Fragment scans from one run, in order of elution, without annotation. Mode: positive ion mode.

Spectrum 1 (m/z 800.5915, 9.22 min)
strong (>30%): 756.5610
medium (5-30%): 713.5250 732.6880 741.5641 757.5151
weak (<5%): 617.2620 617.5630 741.1581 755.0441

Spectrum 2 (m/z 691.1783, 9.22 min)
strong (>30%): 356.0150 357.0570 358.0860 359.0360 373.1480 374.0170
medium (5-30%): 285.8280 286.9100 360.0981 372.1960

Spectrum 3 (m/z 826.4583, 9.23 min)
strong (>30%): 739.5430
medium (5-30%): 183.9900 437.1930 461.1660 717.4850 740.4420 782.8840
weak (<5%): 233.9990 252.0990 718.6650

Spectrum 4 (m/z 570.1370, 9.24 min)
strong (>30%): 461.2180 483.1820 484.2391
medium (5-30%): 132.0841 204.9131 325.1430 462.2140
weak (<5%): 381.3170 426.7550 485.5870

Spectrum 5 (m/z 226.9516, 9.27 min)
strong (>30%): 90.9690
medium (5-30%): 84.9010 103.0970 121.0120 126.0341 143.9431 158.8890
weak (<5%): 145.1181 163.0920 210.0790

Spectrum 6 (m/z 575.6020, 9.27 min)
strong (>30%): 81.0721 83.0650 85.0950 95.0920 109.1131 123.0991
medium (5-30%): 93.1070 97.1110 107.0530 133.0950

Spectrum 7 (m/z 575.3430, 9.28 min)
strong (>30%): 81.0531 82.0350 93.0240 95.0161 109.1411 121.1291 135.0420
medium (5-30%): 107.0780 110.0060 133.0841

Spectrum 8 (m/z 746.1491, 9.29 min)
strong (>30%): 415.0610 489.1140
medium (5-30%): 223.0500 281.1660 299.0170 344.9191 355.1020 401.0430 418.8900 431.0200

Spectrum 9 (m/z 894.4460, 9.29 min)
strong (>30%): 739.4741 826.5640
medium (5-30%): 285.0321 323.2090 354.9380 359.0220 371.1111 461.2870 779.2151 827.4211

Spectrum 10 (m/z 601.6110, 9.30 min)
strong (>30%): 81.0731 83.0170 95.1141 109.1200 121.1610
medium (5-30%): 93.1120 107.1260 123.1100 133.1491 135.0350

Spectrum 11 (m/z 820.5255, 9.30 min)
strong (>30%): 162.8790 733.4320 761.5650
medium (5-30%): 564.2161 637.3480
weak (<5%): 104.9481 173.1970 564.5950 686.8060 761.1620

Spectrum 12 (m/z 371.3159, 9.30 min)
strong (>30%): 111.0041 129.0491 146.9680
medium (5-30%): 71.1041 101.1040 284.8321 354.8710 355.2140
weak (<5%): 73.1020 216.8690

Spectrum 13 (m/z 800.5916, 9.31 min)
strong (>30%): 617.3831 713.5780 741.4711 742.5591 756.6000
medium (5-30%): 341.2831 612.7400 615.5660 732.3730 732.7140

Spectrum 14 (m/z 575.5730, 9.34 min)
strong (>30%): 81.0281 83.0971 85.1001 95.0611 109.1341
medium (5-30%): 79.0880 93.0390 97.0620 107.0451 121.0891

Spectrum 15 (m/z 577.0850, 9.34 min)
strong (>30%): 81.0490 95.1301 109.1060
medium (5-30%): 82.1021 83.0210 85.0620 96.0730 107.1090 135.0741 137.1660

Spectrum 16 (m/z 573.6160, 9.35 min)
strong (>30%): 81.0640 93.0070 95.1090 97.0770 109.1251 121.1020
medium (5-30%): 79.0631 107.0691 123.1330 135.1120

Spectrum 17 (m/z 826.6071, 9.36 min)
strong (>30%): 184.0750 782.6541
medium (5-30%): 739.5050
weak (<5%): 437.1200 782.2531 783.5320

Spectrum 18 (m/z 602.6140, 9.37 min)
strong (>30%): 81.0230 83.0670 95.1190 97.1121 109.0680 121.1411 135.0840
medium (5-30%): 78.9871 93.0540 107.1120

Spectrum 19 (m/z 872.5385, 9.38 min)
strong (>30%): 804.6380
medium (5-30%): 146.9540 599.5500 621.5660 745.5500 805.2621
weak (<5%): 622.5021 746.5891 805.8311

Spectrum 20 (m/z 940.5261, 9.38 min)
strong (>30%): 621.5330 745.5430 804.6000
medium (5-30%): 146.9280 805.1891 805.7260
weak (<5%): 599.5180 739.4661 746.5720 826.4980

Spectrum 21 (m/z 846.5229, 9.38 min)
strong (>30%): 595.5350 778.5690
medium (5-30%): 146.9361 573.5760 719.5571
weak (<5%): 621.4240 779.3921

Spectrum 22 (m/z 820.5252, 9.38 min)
strong (>30%): 162.9555
medium (5-30%): 145.9104 199.0545 201.9605 210.9427 599.5027 668.2737 733.4130 759.5349
weak (<5%): 133.1393

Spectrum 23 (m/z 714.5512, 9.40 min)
strong (>30%): 573.5720
medium (5-30%): 262.2680 516.5530 534.5181 599.4680 696.6481
weak (<5%): 95.0760 504.4720 516.2111 574.5880

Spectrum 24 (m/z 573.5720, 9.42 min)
strong (>30%): 81.0240 95.0460 109.1161 121.0730 135.1360
medium (5-30%): 83.1010 90.9520 93.0260 123.1340 149.0690

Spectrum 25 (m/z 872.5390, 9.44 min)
strong (>30%): 621.4951 804.6201
medium (5-30%): 147.0130 599.6191 621.8931 745.5630
weak (<5%): 622.6761 805.2451 805.6301

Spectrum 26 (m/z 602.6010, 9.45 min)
strong (>30%): 81.0640 83.1000 95.0771 97.1181 109.0470 121.1380 135.1490
medium (5-30%): 93.0571 107.1360 123.0991

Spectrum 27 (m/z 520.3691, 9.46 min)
strong (>30%): 104.0851 184.0821
medium (5-30%): 86.1471 183.7510
weak (<5%): 258.1360

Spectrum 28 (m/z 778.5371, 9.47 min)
strong (>30%): 146.9541 595.5120 719.5270
medium (5-30%): 86.0691 184.0630 573.5391
weak (<5%): 463.2420 596.4600 720.1820 720.6371

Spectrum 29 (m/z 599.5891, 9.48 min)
strong (>30%): 81.0020 95.0680
medium (5-30%): 78.9780 83.1040 91.0540 135.1260 147.0870 148.8170 162.9211 189.0110

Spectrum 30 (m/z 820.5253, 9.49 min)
strong (>30%): 761.5430 820.5330
medium (5-30%): 162.9091 762.5160
weak (<5%): 564.3140 599.5900 637.6820 733.6020

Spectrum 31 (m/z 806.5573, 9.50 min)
strong (>30%): 146.9560 623.5400 747.5831
medium (5-30%): 600.4980 601.4650 621.4240 622.4781 719.5600 745.6631 746.5521

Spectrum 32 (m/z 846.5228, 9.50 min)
strong (>30%): 719.5620 778.6251
medium (5-30%): 146.9510 573.4501 595.5250
weak (<5%): 595.9901 759.5540 779.3980

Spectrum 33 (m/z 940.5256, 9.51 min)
strong (>30%): 621.5410 745.5161 804.5870
medium (5-30%): 146.9880 599.5510 805.5291 826.5610
weak (<5%): 622.4440

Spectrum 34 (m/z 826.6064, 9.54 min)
strong (>30%): 782.6500
medium (5-30%): 739.4790 758.5040
weak (<5%): 570.2020 740.3651

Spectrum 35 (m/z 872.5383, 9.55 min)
strong (>30%): 804.6350
medium (5-30%): 146.9810 599.5671 621.4631 745.5790
weak (<5%): 621.8771 746.2010 805.7130

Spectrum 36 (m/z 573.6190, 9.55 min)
strong (>30%): 81.0820 83.0590 93.0581 95.0741 97.1270 109.0910 121.1230 135.1091
medium (5-30%): 107.1460 123.1320

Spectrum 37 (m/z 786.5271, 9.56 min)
strong (>30%): 601.6021
medium (5-30%): 184.0560 185.0590 186.0990
weak (<5%): 187.0700 265.2440 602.4380

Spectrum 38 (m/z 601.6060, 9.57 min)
strong (>30%): 81.0471 83.0380 93.0240 95.0831 109.0930 121.1330 135.0560
medium (5-30%): 78.9940 107.0770 149.1320

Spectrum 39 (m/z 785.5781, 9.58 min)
strong (>30%): 601.5941
medium (5-30%): 184.0441 185.1170 186.0970
weak (<5%): 95.0160 187.0771 265.3281 601.1650 602.4141

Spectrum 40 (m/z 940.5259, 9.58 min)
strong (>30%): 621.5540 804.6411
medium (5-30%): 146.9870 599.6090 745.5120 805.5730
weak (<5%): 745.9470 940.5251

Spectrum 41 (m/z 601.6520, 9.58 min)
strong (>30%): 81.1090 83.0981 95.0930 109.1251
medium (5-30%): 79.0410 93.0840 97.0501 121.0670 123.1090 135.0780

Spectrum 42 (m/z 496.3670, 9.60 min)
strong (>30%): 184.1000
medium (5-30%): 86.0660 103.9750
weak (<5%): 479.4910

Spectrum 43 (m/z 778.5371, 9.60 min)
strong (>30%): 146.9471 595.5380 719.5411
medium (5-30%): 86.0400 184.1151 573.4790 596.4970
weak (<5%): 574.2520 595.1851 719.9300

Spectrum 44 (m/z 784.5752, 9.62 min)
strong (>30%): 504.3270 519.1990 520.4521 522.3280 523.4781 577.4340 599.5201 601.5461 697.4330
medium (5-30%): 524.1551

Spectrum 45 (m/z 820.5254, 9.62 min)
strong (>30%): 761.5560
medium (5-30%): 162.9381 637.4940 762.5110
weak (<5%): 599.4681 761.1650 762.0140

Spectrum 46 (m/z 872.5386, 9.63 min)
strong (>30%): 621.5601 804.6041
medium (5-30%): 146.9781 599.4800 745.5491 805.6230
weak (<5%): 804.1620 805.2980

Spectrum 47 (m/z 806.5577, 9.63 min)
strong (>30%): 146.9770 622.5121 623.5920 747.5291
medium (5-30%): 600.5370 601.6251 621.5151 624.1280 746.5210 748.1801

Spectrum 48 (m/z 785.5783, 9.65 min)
strong (>30%): 601.6160
medium (5-30%): 184.0660 185.0500 186.0730
weak (<5%): 95.1130 187.1140 350.3600 602.6940

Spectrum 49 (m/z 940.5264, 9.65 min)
strong (>30%): 621.4940 804.6830
medium (5-30%): 146.9240 745.5240 746.5770 805.4001 826.5550
weak (<5%): 599.4730 745.8490 872.5571

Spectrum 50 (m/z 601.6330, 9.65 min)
strong (>30%): 81.0691 97.1180 107.0981 109.0840 121.0660
medium (5-30%): 78.9780 93.0030 111.1250 123.0561 135.1710

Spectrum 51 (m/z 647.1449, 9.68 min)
strong (>30%): 227.1691
medium (5-30%): 176.9790 230.2020 452.8770

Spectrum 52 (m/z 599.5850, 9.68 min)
strong (>30%): 81.0271 95.1040 109.0680
medium (5-30%): 79.0030 83.0260 93.0960 97.0970 107.0421 121.1060 133.1481

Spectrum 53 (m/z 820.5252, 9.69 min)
strong (>30%): 162.9651 761.5450
medium (5-30%): 599.4340 733.4160
weak (<5%): 105.0470 637.4521 637.9460 762.1970 776.5740

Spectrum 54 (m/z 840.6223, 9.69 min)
strong (>30%): 184.0681 782.5161
medium (5-30%): 247.2420 467.3880 621.4390 780.5760 783.0160 783.3870
weak (<5%): 124.9561 624.4880

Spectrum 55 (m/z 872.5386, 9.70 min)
strong (>30%): 745.5230 804.6641
medium (5-30%): 146.9010 599.4941 621.4660 622.1151
weak (<5%): 621.1270 806.2270

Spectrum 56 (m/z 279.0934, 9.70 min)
strong (>30%): 148.9060 167.0490 195.1011 219.0031 222.9600 233.0531 250.9930
medium (5-30%): 177.2120 191.2330 205.1110

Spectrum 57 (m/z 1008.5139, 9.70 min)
strong (>30%): 621.5101 804.7051
medium (5-30%): 146.9681 599.7031 745.5170 805.5630
weak (<5%): 621.8630 622.6530 746.6900 806.4940

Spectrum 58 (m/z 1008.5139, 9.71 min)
strong (>30%): 804.6091 872.5900
medium (5-30%): 871.5051 940.5031
weak (<5%): 805.0800 805.5781 871.9630 873.2971 940.9310 962.4720

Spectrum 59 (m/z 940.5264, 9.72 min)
strong (>30%): 621.5211 745.4590 804.6851
medium (5-30%): 146.9600 599.4970 805.4991 826.3860
weak (<5%): 171.2020 621.9810 829.4161

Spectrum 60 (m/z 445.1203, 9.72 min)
strong (>30%): 73.0151 316.0881 341.0260 358.9281 428.3210 429.0430 429.3630
medium (5-30%): 91.0340 165.1460 436.8350

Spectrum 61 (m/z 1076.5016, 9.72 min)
strong (>30%): 745.5050 804.6200
medium (5-30%): 109.0630 599.5040 621.6240 621.9440 634.8780 762.3721 805.8981 923.3340

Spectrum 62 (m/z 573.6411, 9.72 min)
strong (>30%): 81.0151 83.0580 95.0680 109.1370 123.0700 135.1071
medium (5-30%): 91.0420 93.1070 111.0130 149.1210

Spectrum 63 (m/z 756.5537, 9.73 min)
strong (>30%): 478.2710 496.4980 496.9690 500.3390 502.3600 601.5051
medium (5-30%): 518.2190 573.5970 670.9400 688.6200

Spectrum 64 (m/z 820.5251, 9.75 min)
strong (>30%): 761.4711
medium (5-30%): 162.8700 696.9910 733.4191
weak (<5%): 133.0550 220.9041 534.8171 595.3980 599.6140 637.6290

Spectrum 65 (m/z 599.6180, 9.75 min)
strong (>30%): 81.0751 93.0701 95.1050 109.1330
medium (5-30%): 83.0411 97.1190 107.1031 121.1200 123.0881 133.1451

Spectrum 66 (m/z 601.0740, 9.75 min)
strong (>30%): 81.0111 93.0150 95.1320 109.1100
medium (5-30%): 78.9471 83.0660 96.0770 97.0790 107.1090 123.1080

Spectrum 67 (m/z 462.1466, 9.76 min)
strong (>30%): 341.0440 359.0810 429.1850 445.0551
medium (5-30%): 73.0750 149.0240 324.9950 341.8620 445.4630
weak (<5%): 342.9170

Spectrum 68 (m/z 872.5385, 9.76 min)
strong (>30%): 621.4711 804.6221
medium (5-30%): 146.9921 622.5450 745.5400 745.9200 805.6890
weak (<5%): 599.4510 622.2010 727.5480

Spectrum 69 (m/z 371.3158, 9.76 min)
strong (>30%): 111.0460 129.0621 147.0750
medium (5-30%): 71.0530 91.0891 101.0740 268.2530
weak (<5%): 135.0000 149.0640 241.0871

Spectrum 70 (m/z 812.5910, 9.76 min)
strong (>30%): 599.6350 812.5981
medium (5-30%): 96.8660 170.0850 184.0761 532.4661 761.2520 768.2240 768.7270 804.6700

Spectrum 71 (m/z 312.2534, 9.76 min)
strong (>30%): 183.0860
medium (5-30%): 88.9870 107.0040 107.9750 121.0130 122.0421 160.9060 164.9840 223.2180 258.1561

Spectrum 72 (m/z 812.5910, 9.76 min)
strong (>30%): 532.3600 768.6481
medium (5-30%): 461.2131 741.4551 769.9730
weak (<5%): 325.2050 533.2500 742.5670 769.1860 804.6041

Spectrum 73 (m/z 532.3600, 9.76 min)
strong (>30%): 72.0971 253.8890
medium (5-30%): 173.8550 183.0411 254.2340 325.1990 461.2800

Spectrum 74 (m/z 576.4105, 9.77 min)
strong (>30%): 277.1770 559.3521
medium (5-30%): 89.1100 132.9810 227.0610 390.7531 403.3790 447.2290 528.4330 559.6890

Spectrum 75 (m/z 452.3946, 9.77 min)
strong (>30%): 239.1310
medium (5-30%): 89.0040 133.0781 151.1200 162.9561 227.1260 255.1770 417.3190 434.3560 435.1600

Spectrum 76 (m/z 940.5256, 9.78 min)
strong (>30%): 621.4921 804.6431
medium (5-30%): 146.9000 745.3840 746.0100 805.7421 872.7061
weak (<5%): 465.1840 570.2690 621.8090

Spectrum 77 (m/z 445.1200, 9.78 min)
strong (>30%): 149.1950 359.0130 429.1150
medium (5-30%): 72.9701 166.8850 209.0101 316.1120 325.0181 340.8700 428.4050

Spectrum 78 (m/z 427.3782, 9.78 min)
strong (>30%): 71.0980 85.0350 138.9511 185.2240 203.2140 269.2361 316.8390 324.3570 335.9170 385.2100

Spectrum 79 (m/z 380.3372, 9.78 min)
strong (>30%): 195.1601
medium (5-30%): 89.0660 132.9900 158.8870 169.0330 177.2150 182.0951 248.1140 296.9390 311.8160

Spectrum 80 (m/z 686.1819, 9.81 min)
strong (>30%): 223.0461 298.9900 355.0180 371.0790
medium (5-30%): 225.0060 281.0270 284.8610 296.9671 358.9321 429.0681

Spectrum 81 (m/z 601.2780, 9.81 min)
strong (>30%): 81.0920 93.0620 107.1140
medium (5-30%): 79.0670 83.0860 96.0890 97.1090 109.1280 121.1441 123.1360

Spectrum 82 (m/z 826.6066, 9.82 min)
strong (>30%): 184.0190 782.6240
medium (5-30%): 437.2370 599.5740 739.4170 758.3621 768.6550
weak (<5%): 500.3721 766.6880 783.3680

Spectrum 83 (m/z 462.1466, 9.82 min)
strong (>30%): 340.9770 358.9370 429.0920 445.0270
medium (5-30%): 73.0100 149.0370 358.3990 429.7791 445.3340
weak (<5%): 324.9990

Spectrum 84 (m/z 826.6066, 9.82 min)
strong (>30%): 739.5161 782.5891
medium (5-30%): 570.2370 740.4041 758.4260 768.7500 783.1080
weak (<5%): 461.2430 758.7451 768.4401

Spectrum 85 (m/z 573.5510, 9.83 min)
strong (>30%): 81.0670 93.0620 95.0871 109.0360 121.1520 135.1811
medium (5-30%): 79.0891 83.0291 85.0520 107.0870

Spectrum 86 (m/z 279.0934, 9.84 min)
strong (>30%): 148.9350 194.9340 219.0300 223.0250 251.0130
medium (5-30%): 81.0010 86.8700 167.0741 173.2181 177.9520

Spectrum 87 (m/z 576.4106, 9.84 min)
strong (>30%): 132.9570 233.2750 277.2650 290.9160 315.0960 447.3310 559.3440
medium (5-30%): 227.0170 359.1821 441.2840

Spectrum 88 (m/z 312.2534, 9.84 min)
strong (>30%): 183.2250
medium (5-30%): 89.0730 162.1260 164.8850 165.2030 252.1130 253.1430 258.8490 271.1270 295.1330

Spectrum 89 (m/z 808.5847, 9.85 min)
strong (>30%): 255.1720 283.3440 500.4230 502.5881 548.4070 601.5690 721.4970 740.8760 749.4590 773.0811

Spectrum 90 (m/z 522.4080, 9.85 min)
strong (>30%): 86.0140 104.0670 184.0330 185.0100

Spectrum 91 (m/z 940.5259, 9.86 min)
strong (>30%): 745.5700 804.7070
medium (5-30%): 146.8990 599.5500 621.4920 621.8071 806.2200 826.6730
weak (<5%): 495.0630 804.3831

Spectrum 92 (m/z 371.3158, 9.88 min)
strong (>30%): 111.0060 129.1120 147.0370
medium (5-30%): 71.0640 101.0550 241.2040 285.0181
weak (<5%): 73.0560 90.9140 204.2000

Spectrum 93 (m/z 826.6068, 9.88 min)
strong (>30%): 184.0820 782.6660
medium (5-30%): 758.5820
weak (<5%): 441.2820 460.7851 703.4530 739.4450 782.2941 783.1480 783.5381

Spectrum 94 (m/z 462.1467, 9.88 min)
strong (>30%): 341.0180 358.8750 429.0131 445.1470
medium (5-30%): 99.9830 148.9040 358.3770 429.4570 429.9260 445.9720

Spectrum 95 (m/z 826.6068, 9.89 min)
strong (>30%): 739.5330 758.6010 782.6420
medium (5-30%): 570.2320 740.5950 768.6030 783.1510
weak (<5%): 461.1371 739.1450 780.1870

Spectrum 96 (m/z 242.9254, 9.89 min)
strong (>30%): 106.9251 138.1641 178.0580 193.0610 226.1360
medium (5-30%): 114.0300 144.0261 214.8800 215.2560 218.1370

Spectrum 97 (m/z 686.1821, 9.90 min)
strong (>30%): 223.0690 355.1320
medium (5-30%): 296.9560 299.2050 342.9441 370.9891 400.9390 428.9741 431.3350 562.9820

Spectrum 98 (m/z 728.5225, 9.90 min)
strong (>30%): 276.3210 573.5580
medium (5-30%): 259.3161 272.2081 294.1950 368.3111 530.4780 532.3040 548.5970 710.5941

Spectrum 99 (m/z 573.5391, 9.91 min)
strong (>30%): 78.9850 81.0610 85.0120 93.0970 95.0740 107.0770 109.1150 121.1640 173.1040
medium (5-30%): 97.0300

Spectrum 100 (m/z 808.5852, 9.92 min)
strong (>30%): 283.2831 749.5370
medium (5-30%): 548.5301 599.6350 601.7410 625.6140 721.4190 721.7660 750.2151 750.6610

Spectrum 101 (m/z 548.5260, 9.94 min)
strong (>30%): 276.2160
medium (5-30%): 90.9810 119.1170 121.1310 133.1250 165.0760 259.1320 276.7100 458.1790
weak (<5%): 96.1240

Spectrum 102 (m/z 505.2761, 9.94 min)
strong (>30%): 168.0010 225.9710 462.2290
medium (5-30%): 124.9810 168.8490 180.8550 182.8460 198.9630 461.0070 461.4260

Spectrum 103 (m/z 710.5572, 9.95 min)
strong (>30%): 530.4170
medium (5-30%): 111.0800 142.1510 241.1870 243.0290 362.6620 403.9550 474.8140 548.4000 595.4120

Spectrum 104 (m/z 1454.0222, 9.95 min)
strong (>30%): 573.5200 599.5870
medium (5-30%): 220.9860 263.1691 714.5701 740.5210
weak (<5%): 304.1600 454.8090 728.7310 784.3540

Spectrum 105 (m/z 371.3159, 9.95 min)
strong (>30%): 111.0800 129.0040 147.0540
medium (5-30%): 70.9960 101.0400 259.1041 268.2370 268.7430
weak (<5%): 233.8660 241.0680

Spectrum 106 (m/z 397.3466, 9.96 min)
strong (>30%): 68.9690 271.2480 285.2940 313.2710 379.1970
medium (5-30%): 83.0260 125.1660 257.0911 299.1220 327.2131

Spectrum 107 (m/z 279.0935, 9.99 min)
strong (>30%): 149.0600 194.9311 219.0351 223.0200 251.0100
medium (5-30%): 105.0360 167.0301 178.9050 201.0851 233.0010

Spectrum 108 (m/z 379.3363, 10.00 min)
strong (>30%): 68.9751 253.1980
medium (5-30%): 80.9871 125.0960 145.0420 159.0980 198.9900 239.2270 295.2041 309.2660

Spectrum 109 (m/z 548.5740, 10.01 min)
strong (>30%): 276.2381
medium (5-30%): 79.0881 96.1030 105.0280 107.0000 108.1431 147.1220 161.1510 272.3080 294.2010

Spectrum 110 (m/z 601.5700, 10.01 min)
strong (>30%): 81.0211 83.0870 93.0610 97.1001 109.1060
medium (5-30%): 79.0790 107.1380 123.0811 133.1670 135.1770

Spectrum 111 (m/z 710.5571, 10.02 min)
strong (>30%): 276.3000
medium (5-30%): 133.0080 259.0830 350.3330 530.5681 531.0020 532.4160 548.5251 565.0020 625.6260

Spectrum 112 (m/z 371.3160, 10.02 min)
strong (>30%): 111.0080 129.1390 147.0690
medium (5-30%): 101.0460 268.0431 285.1581
weak (<5%): 89.0241 166.8460 259.2381 312.1940

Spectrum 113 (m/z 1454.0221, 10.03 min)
strong (>30%): 573.6671 599.6130 600.6901 714.6040 715.6490 740.6331 741.5701
medium (5-30%): 573.2750 574.5610 715.3080

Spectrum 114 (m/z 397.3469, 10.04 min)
strong (>30%): 213.1780 313.3820 379.3650
medium (5-30%): 68.9130 125.0300 144.9830 187.0930 215.2760 271.1620 327.3401

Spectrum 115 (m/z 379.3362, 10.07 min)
strong (>30%): 68.9761 82.9850
medium (5-30%): 81.0770 125.0571 145.0860 159.1161 185.1060 253.2321 295.2590 309.2861

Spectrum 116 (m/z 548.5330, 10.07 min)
strong (>30%): 276.2690
medium (5-30%): 91.0990 95.1300 105.0940 108.8481 133.0910 135.1340 147.1001 233.2000 259.2770

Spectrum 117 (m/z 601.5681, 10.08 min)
strong (>30%): 81.0320 83.1011 93.0250 95.1180 97.0240 121.1130 135.1340
medium (5-30%): 107.1070 109.0971 111.0820

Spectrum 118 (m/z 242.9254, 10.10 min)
strong (>30%): 106.8660 141.9651 153.0740 197.9570 225.0960
medium (5-30%): 109.0060 114.0020 121.0200 140.9581 217.7830

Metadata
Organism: Komagataella phaffii
MS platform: Orbitrap ID-X
Study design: Lipidomics of the yeast Komagataella phaffii by reverse-phase LC-MS/MS and MSn on an Orbitrap ID-X. The data set serves lipid annotation using MS3 fragmentation; no experimental groups are compared.
Material: yeast cells
Method: reverse phase, positive mode, MSn (MS3) on Orbitrap ID-X
Data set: Komagataella phaffii lipids RP IDX
